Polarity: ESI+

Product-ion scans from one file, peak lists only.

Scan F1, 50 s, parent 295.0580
- large [> 25 %]: 163.016 295.058

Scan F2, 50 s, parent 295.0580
- large [> 25 %]: 163.016 295.058

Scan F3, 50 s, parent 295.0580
- large [> 25 %]: 163.016 295.058

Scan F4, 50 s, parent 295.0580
- large [> 25 %]: 163.016 295.058

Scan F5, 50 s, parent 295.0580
- large [> 25 %]: 163.016 295.058

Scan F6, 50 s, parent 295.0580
- large [> 25 %]: 163.016 295.058

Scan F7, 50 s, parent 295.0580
- large [> 25 %]: 163.016 295.058

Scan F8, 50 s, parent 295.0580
- large [> 25 %]: 163.016 295.058

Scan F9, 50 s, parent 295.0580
- medium [5–25 %]: 295.058
- large [> 25 %]: 163.016

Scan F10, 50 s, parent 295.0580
- medium [5–25 %]: 295.058
- large [> 25 %]: 163.016

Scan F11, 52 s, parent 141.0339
- small [≤ 5 %]: 56.942 72.937 92.110 97.031 113.026 113.964
- medium [5–25 %]: 123.023
- large [> 25 %]: 141.034

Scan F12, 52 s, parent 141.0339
- small [≤ 5 %]: 56.942 72.937 92.110 97.031 113.026 113.964 123.023
- large [> 25 %]: 141.034

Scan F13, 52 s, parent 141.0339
- small [≤ 5 %]: 56.942 72.937 97.031 113.026 113.964 123.023
- large [> 25 %]: 141.034

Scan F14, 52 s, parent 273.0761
- medium [5–25 %]: 142.037
- large [> 25 %]: 141.034 273.076

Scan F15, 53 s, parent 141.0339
- small [≤ 5 %]: 72.937 131.974
- medium [5–25 %]: 113.964
- large [> 25 %]: 141.034

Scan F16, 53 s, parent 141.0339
- small [≤ 5 %]: 56.942 72.937 97.031 113.026 113.964 123.023
- large [> 25 %]: 141.034

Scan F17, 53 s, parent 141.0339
- small [≤ 5 %]: 56.942 72.937 92.110 97.031 113.964 123.023
- medium [5–25 %]: 113.026
- large [> 25 %]: 141.034

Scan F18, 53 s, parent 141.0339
- small [≤ 5 %]: 56.942 72.937 92.110 97.031 113.964
- medium [5–25 %]: 113.026 123.023
- large [> 25 %]: 141.034

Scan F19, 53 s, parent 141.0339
- small [≤ 5 %]: 56.942 72.937 97.031 113.964
- medium [5–25 %]: 113.026 123.023
- large [> 25 %]: 141.034

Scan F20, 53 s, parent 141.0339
- small [≤ 5 %]: 72.937 97.031
- medium [5–25 %]: 56.942 113.026 113.964 123.023
- large [> 25 %]: 141.034

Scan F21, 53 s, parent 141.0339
- small [≤ 5 %]: 72.937
- medium [5–25 %]: 56.942 113.026 113.964 123.023
- large [> 25 %]: 141.034

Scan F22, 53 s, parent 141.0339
- medium [5–25 %]: 56.942 72.937 113.026 113.964 123.023
- large [> 25 %]: 141.034

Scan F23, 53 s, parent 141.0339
- medium [5–25 %]: 56.942 72.937 113.964
- large [> 25 %]: 141.034

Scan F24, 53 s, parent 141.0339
- medium [5–25 %]: 56.942 113.964
- large [> 25 %]: 141.034

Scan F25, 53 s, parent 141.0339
- medium [5–25 %]: 56.942 113.964
- large [> 25 %]: 141.034

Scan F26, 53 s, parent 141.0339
- medium [5–25 %]: 56.942 113.964
- large [> 25 %]: 141.034

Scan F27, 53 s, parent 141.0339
- medium [5–25 %]: 56.942 113.964
- large [> 25 %]: 141.034

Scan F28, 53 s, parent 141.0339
- small [≤ 5 %]: 72.937 113.964 131.974
- large [> 25 %]: 141.034

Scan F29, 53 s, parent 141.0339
- small [≤ 5 %]: 72.937 92.110 113.964 131.974
- large [> 25 %]: 141.034

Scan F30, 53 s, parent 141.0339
- small [≤ 5 %]: 72.937 92.110 113.964
- large [> 25 %]: 141.034

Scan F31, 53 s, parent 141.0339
- small [≤ 5 %]: 72.937 131.974
- medium [5–25 %]: 113.964
- large [> 25 %]: 141.034

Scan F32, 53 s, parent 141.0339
- small [≤ 5 %]: 72.937 131.974
- medium [5–25 %]: 113.964
- large [> 25 %]: 141.034

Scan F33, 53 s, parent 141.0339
- small [≤ 5 %]: 72.937 131.974
- medium [5–25 %]: 113.964
- large [> 25 %]: 141.034

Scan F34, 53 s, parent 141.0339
- small [≤ 5 %]: 72.937 131.974
- medium [5–25 %]: 113.964
- large [> 25 %]: 141.034

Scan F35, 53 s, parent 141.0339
- medium [5–25 %]: 113.964 131.974
- large [> 25 %]: 141.034

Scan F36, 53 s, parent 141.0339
- medium [5–25 %]: 113.964 131.974
- large [> 25 %]: 141.034

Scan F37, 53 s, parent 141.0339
- medium [5–25 %]: 113.964 131.974
- large [> 25 %]: 141.034

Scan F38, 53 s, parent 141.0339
- medium [5–25 %]: 131.974
- large [> 25 %]: 113.964 141.034

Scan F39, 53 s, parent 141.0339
- medium [5–25 %]: 131.974
- large [> 25 %]: 113.964 141.034

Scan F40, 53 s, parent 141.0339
- medium [5–25 %]: 131.974
- large [> 25 %]: 113.964 141.034

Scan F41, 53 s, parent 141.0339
- small [≤ 5 %]: 72.937 113.964
- large [> 25 %]: 141.034

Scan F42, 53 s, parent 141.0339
- small [≤ 5 %]: 72.937 92.110 113.964 131.974
- large [> 25 %]: 141.034

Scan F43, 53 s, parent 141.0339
- small [≤ 5 %]: 72.937 92.110 113.964 131.974
- large [> 25 %]: 141.034

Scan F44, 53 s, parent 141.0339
- small [≤ 5 %]: 72.937 113.964 131.974
- large [> 25 %]: 141.034

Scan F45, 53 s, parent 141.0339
- small [≤ 5 %]: 72.937 113.964 131.974
- large [> 25 %]: 141.034

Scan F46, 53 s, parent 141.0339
- small [≤ 5 %]: 72.937
- medium [5–25 %]: 113.964
- large [> 25 %]: 141.034

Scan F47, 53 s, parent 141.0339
- small [≤ 5 %]: 131.974
- medium [5–25 %]: 113.964
- large [> 25 %]: 141.034

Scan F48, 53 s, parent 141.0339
- small [≤ 5 %]: 131.974
- medium [5–25 %]: 113.964
- large [> 25 %]: 141.034

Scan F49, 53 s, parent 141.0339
- medium [5–25 %]: 113.964
- large [> 25 %]: 141.034

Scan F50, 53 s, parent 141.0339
- medium [5–25 %]: 113.964 131.974
- large [> 25 %]: 141.034

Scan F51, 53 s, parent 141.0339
- medium [5–25 %]: 113.964 131.974
- large [> 25 %]: 141.034

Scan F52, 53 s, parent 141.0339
- medium [5–25 %]: 113.964 131.974
- large [> 25 %]: 141.034

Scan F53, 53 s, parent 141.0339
- medium [5–25 %]: 113.964 131.974
- large [> 25 %]: 141.034

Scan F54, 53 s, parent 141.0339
- medium [5–25 %]: 131.974
- large [> 25 %]: 113.964 141.034

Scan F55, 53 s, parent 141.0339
- small [≤ 5 %]: 72.937 92.110 113.964
- large [> 25 %]: 141.034

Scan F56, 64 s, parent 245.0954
- large [> 25 %]: 181.097 245.096

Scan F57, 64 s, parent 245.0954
- large [> 25 %]: 181.097 245.096

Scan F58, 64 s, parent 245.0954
- large [> 25 %]: 181.097 245.096

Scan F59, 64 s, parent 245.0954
- large [> 25 %]: 181.097 245.096

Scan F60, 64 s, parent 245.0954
- large [> 25 %]: 181.097 245.096
